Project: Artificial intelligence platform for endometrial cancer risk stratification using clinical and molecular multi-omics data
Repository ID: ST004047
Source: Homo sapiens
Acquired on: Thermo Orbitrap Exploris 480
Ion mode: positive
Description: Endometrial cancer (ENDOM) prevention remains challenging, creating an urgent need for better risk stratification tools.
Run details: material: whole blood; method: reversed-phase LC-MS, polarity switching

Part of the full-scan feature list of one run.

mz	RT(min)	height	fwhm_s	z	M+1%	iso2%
180.966	1.38	6.3e5	9	-	-	-
228.022	1.38	5.9e5	11	-	-	-
227.028	1.38	5.2e5	10	-	-	-
374.056	1.39	2.1e6	9	1	16	-
216.015	1.39	1.8e6	32	-	-	-
83.536	1.39	1.6e6	11	-	-	-
411.010	1.39	1.2e6	19	-	-	-
219.083	1.39	1.1e6	31	-	-	-
345.985	1.39	7.5e5	24	-	-	-
292.053	1.39	5.2e5	17	-	-	-
231.022	1.39	4.8e5	7	-	-	-
149.018	1.40	4.6e6	8	1	6	-
191.077	1.40	3.3e6	32	1	8	-
88.023	1.40	3.0e6	17	-	-	-
389.973	1.40	2.0e6	60	-	-	-
450.041	1.40	8.4e5	9	-	-	-
307.008	1.40	6.5e5	6	-	-	-
91.542	1.40	5.8e5	18	-	-	-
226.024	1.41	5.7e6	11	-	-	-
200.041	1.41	3.0e6	31	1	13	-
164.992	1.41	1.5e6	9	-	-	-
405.947	1.41	1.1e6	36	-	-	-
205.056	1.41	9.2e5	7	-	-	-
373.033	1.41	5.2e5	6	-	-	-
187.045	1.42	8.4e5	8	-	-	-
287.047	1.42	6.1e5	29	-	-	-
370.052	1.43	1.1e6	7	-	-	-
83.015	1.43	7.1e5	10	-	-	-
396.988	1.44	1.0e6	18	-	-	-
389.014	1.44	7.5e5	22	-	-	-
392.034	1.44	7.1e5	6	-	-	-
71.530	1.45	2.6e6	6	-	-	-
348.070	1.45	1.1e6	8	-	-	-
80.532	1.45	7.4e5	23	-	-	-
292.992	1.45	5.7e5	30	-	-	-
70.013	1.46	5.3e6	11	-	-	-
178.059	1.46	3.8e6	31	-	-	-
269.037	1.46	9.2e5	15	-	-	-
330.009	1.46	9.1e5	18	-	-	-
434.065	1.46	5.6e5	12	-	-	-
